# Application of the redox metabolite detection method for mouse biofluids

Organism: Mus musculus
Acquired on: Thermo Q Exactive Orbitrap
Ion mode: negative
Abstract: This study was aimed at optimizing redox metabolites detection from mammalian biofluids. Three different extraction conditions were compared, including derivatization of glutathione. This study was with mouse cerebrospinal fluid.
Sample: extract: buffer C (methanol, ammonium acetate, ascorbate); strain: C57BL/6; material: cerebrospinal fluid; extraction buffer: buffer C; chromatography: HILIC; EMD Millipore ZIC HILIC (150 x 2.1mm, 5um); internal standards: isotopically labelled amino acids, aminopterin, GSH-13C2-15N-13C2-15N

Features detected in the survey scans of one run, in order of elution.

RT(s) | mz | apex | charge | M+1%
731 | 173.118 | 1.7e4 | - | -
731 | 123.045 | 1.7e4 | - | -
734 | 144.976 | 2.4e4 | - | -
734 | 141.056 | 2.4e4 | - | -
734 | 211.134 | 2.2e4 | - | -
734 | 130.015 | 1.8e4 | - | -
734 | 166.066 | 1.7e4 | - | -
734 | 152.044 | 1.7e4 | - | -
736 | 96.977 | 7.7e4 | - | -
736 | 134.047 | 2.7e4 | - | -
736 | 357.065 | 2.6e4 | - | -
736 | 159.103 | 2.2e4 | - | -
736 | 151.077 | 2.1e4 | - | -
736 | 432.126 | 2.0e4 | - | -
736 | 197.007 | 1.8e4 | - | -
736 | 221.118 | 1.7e4 | - | -
738 | 223.134 | 2.8e4 | - | -
738 | 284.268 | 2.8e4 | - | -
738 | 86.025 | 2.6e4 | - | -
738 | 296.883 | 1.8e4 | - | -
738 | 190.919 | 1.7e4 | - | -
740 | 112.012 | 2.4e4 | - | -
740 | 179.989 | 2.4e4 | - | -
740 | 121.066 | 1.9e4 | - | -
740 | 105.936 | 1.7e4 | - | -
741 | 234.984 | 2.3e4 | - | -
742 | 360.888 | 2.1e4 | - | -
742 | 192.920 | 2.0e4 | - | -
742 | 113.036 | 1.9e4 | - | -
742 | 194.991 | 1.7e4 | - | -
745 | 394.966 | 1.2e5 | 1 | 12
745 | 97.030 | 1.9e4 | - | -
745 | 351.057 | 1.8e4 | - | -
745 | 94.030 | 1.7e4 | - | -
747 | 151.040 | 1.4e5 | - | -
747 | 96.977 | 6.2e4 | - | -
747 | 134.047 | 3.3e4 | - | -
747 | 212.002 | 2.8e4 | - | -
747 | 72.993 | 2.0e4 | - | -
747 | 156.955 | 2.0e4 | - | -
747 | 201.077 | 1.8e4 | - | -
747 | 150.938 | 1.8e4 | - | -
749 | 194.952 | 1.9e4 | - | -
749 | 146.046 | 1.7e4 | - | -
751 | 119.035 | 1.9e4 | - | -
751 | 174.017 | 1.7e4 | - | -
751 | 130.999 | 1.7e4 | - | -
753 | 157.051 | 2.6e4 | - | -
753 | 163.113 | 2.1e4 | - | -
755 | 96.977 | 8.0e4 | - | -
755 | 257.925 | 1.9e4 | - | -
755 | 213.150 | 1.8e4 | - | -
758 | 394.965 | 7.4e4 | - | -
758 | 130.087 | 2.0e4 | - | -
758 | 123.902 | 1.8e4 | - | -
758 | 158.976 | 1.7e4 | - | -
760 | 138.965 | 3.9e4 | - | -
760 | 178.958 | 3.3e4 | - | -
760 | 167.038 | 2.2e4 | - | -
762 | 223.076 | 2.5e4 | - | -
762 | 165.997 | 2.2e4 | - | -
762 | 149.061 | 1.9e4 | - | -
762 | 145.087 | 1.8e4 | - | -
762 | 143.035 | 1.7e4 | - | -
764 | 194.940 | 3.0e4 | - | -
764 | 244.929 | 2.8e4 | - | -
764 | 240.871 | 2.5e4 | - | -
764 | 94.038 | 2.2e4 | - | -
764 | 103.004 | 2.1e4 | - | -
764 | 105.936 | 1.7e4 | - | -
764 | 166.066 | 1.7e4 | - | -
764 | 292.891 | 1.7e4 | - | -
765 | 251.016 | 4.0e4 | - | -
766 | 96.977 | 7.1e4 | - | -
766 | 297.153 | 3.3e4 | - | -
766 | 134.047 | 2.8e4 | - | -
766 | 234.872 | 2.1e4 | - | -
766 | 237.871 | 1.8e4 | - | -
769 | 312.172 | 2.1e4 | - | -
769 | 224.916 | 2.0e4 | - | -
769 | 336.899 | 1.7e4 | - | -
771 | 183.103 | 2.7e4 | - | -
771 | 207.139 | 1.7e4 | - | -
773 | 173.958 | 4.8e4 | - | -
773 | 88.988 | 2.9e4 | - | -
773 | 254.015 | 2.3e4 | - | -
773 | 137.967 | 2.3e4 | - | -
773 | 72.993 | 2.2e4 | - | -
773 | 240.059 | 1.8e4 | - | -
775 | 332.063 | 1.0e5 | - | -
775 | 306.985 | 8.8e4 | - | -
775 | 232.925 | 7.3e4 | - | -
775 | 351.057 | 5.8e4 | - | -
775 | 198.004 | 5.5e4 | - | -
775 | 257.982 | 5.3e4 | - | -
775 | 364.991 | 5.2e4 | - | -
775 | 251.016 | 4.7e4 | - | -
775 | 142.999 | 3.6e4 | - | -
775 | 198.990 | 3.2e4 | - | -
775 | 278.999 | 2.4e4 | - | -
775 | 326.188 | 2.4e4 | - | -
775 | 146.046 | 1.9e4 | - | -
775 | 133.014 | 1.8e4 | - | -
775 | 459.327 | 1.8e4 | - | -
775 | 197.958 | 1.7e4 | - | -
775 | 310.902 | 1.7e4 | - | -
775 | 199.983 | 1.7e4 | - | -
775 | 234.932 | 1.6e4 | - | -
776 | 349.042 | 9.2e4 | - | -
777 | 347.026 | 2.8e4 | - | -
777 | 150.938 | 2.0e4 | - | -
777 | 139.076 | 1.9e4 | - | -
780 | 258.921 | 5.7e4 | - | -
780 | 400.869 | 3.1e4 | - | -
780 | 130.096 | 1.8e4 | - | -
782 | 159.103 | 2.4e4 | - | -
784 | 99.009 | 1.4e5 | - | -
784 | 150.002 | 3.7e4 | - | -
784 | 148.962 | 2.6e4 | - | -
784 | 166.023 | 2.1e4 | - | -
784 | 94.030 | 1.7e4 | - | -
784 | 278.999 | 1.7e4 | - | -
784 | 151.051 | 1.7e4 | - | -
786 | 96.977 | 9.0e4 | - | -
786 | 246.930 | 6.6e4 | 1 | 15
786 | 312.914 | 3.6e4 | - | -
786 | 362.855 | 1.7e4 | - | -
786 | 166.066 | 1.7e4 | - | -
786 | 112.012 | 1.7e4 | - | -
786 | 224.028 | 1.7e4 | - | -
791 | 167.038 | 1.9e4 | - | -
791 | 197.958 | 1.7e4 | - | -
793 | 93.019 | 3.9e4 | - | -
793 | 138.942 | 2.5e4 | - | -
793 | 127.051 | 1.9e4 | - | -
795 | 156.954 | 2.0e4 | - | -
795 | 414.846 | 1.7e4 | - | -
795 | 259.921 | 1.6e4 | - | -
797 | 286.922 | 1.8e4 | - | -
797 | 158.976 | 1.6e4 | - | -
799 | 96.977 | 7.1e4 | - | -
799 | 188.955 | 2.1e4 | - | -
799 | 133.066 | 2.1e4 | - | -
799 | 163.077 | 2.0e4 | - | -
799 | 150.938 | 1.7e4 | - | -
801 | 221.182 | 2.6e4 | - | -
801 | 125.097 | 2.0e4 | - | -
801 | 108.046 | 1.6e4 | - | -
804 | 148.033 | 2.1e4 | - | -
804 | 224.916 | 2.1e4 | - | -
804 | 143.035 | 2.1e4 | - | -
804 | 119.035 | 1.9e4 | - | -
806 | 334.896 | 5.2e4 | - | -
806 | 113.061 | 3.4e4 | - | -
806 | 173.118 | 1.9e4 | - | -
806 | 170.010 | 1.7e4 | - | -
806 | 190.919 | 1.7e4 | - | -
812 | 91.040 | 3.3e4 | - | -
812 | 299.044 | 2.9e4 | - | -
812 | 197.958 | 2.1e4 | - | -
812 | 128.997 | 2.0e4 | - | -
812 | 176.942 | 1.8e4 | - | -
815 | 125.061 | 3.0e4 | - | -
815 | 134.047 | 2.9e4 | - | -
815 | 234.158 | 2.4e4 | - | -
815 | 167.038 | 2.2e4 | - | -
817 | 276.932 | 3.2e4 | - | -
817 | 166.066 | 2.0e4 | - | -
819 | 94.030 | 2.1e4 | - | -
821 | 260.929 | 2.3e4 | - | -
821 | 213.143 | 2.2e4 | - | -
821 | 112.004 | 1.9e4 | - | -
821 | 125.097 | 1.9e4 | - | -
823 | 113.036 | 2.0e4 | - | -
823 | 199.134 | 1.9e4 | - | -
823 | 191.129 | 1.8e4 | - | -
823 | 97.030 | 1.8e4 | - | -
823 | 268.924 | 1.8e4 | - | -
825 | 394.851 | 3.1e4 | - | -
826 | 134.973 | 3.9e4 | - | -
826 | 174.955 | 3.5e4 | - | -
826 | 172.917 | 2.2e4 | - | -
826 | 223.134 | 2.1e4 | - | -
826 | 312.172 | 2.1e4 | - | -
826 | 163.077 | 1.9e4 | - | -
826 | 123.045 | 1.8e4 | - | -
826 | 196.936 | 1.8e4 | - | -
828 | 220.936 | 3.6e4 | - | -
828 | 123.902 | 1.9e4 | - | -
828 | 288.887 | 1.8e4 | - | -
829 | 280.905 | 2.9e4 | - | -
830 | 198.954 | 6.5e4 | - | -
830 | 221.182 | 2.4e4 | - | -
830 | 112.012 | 2.1e4 | - | -
830 | 212.075 | 1.8e4 | - | -
830 | 74.025 | 1.7e4 | - | -
832 | 306.986 | 1.2e5 | - | -
832 | 332.063 | 1.1e5 | - | -
832 | 364.991 | 8.5e4 | - | -
832 | 351.057 | 4.5e4 | - | -
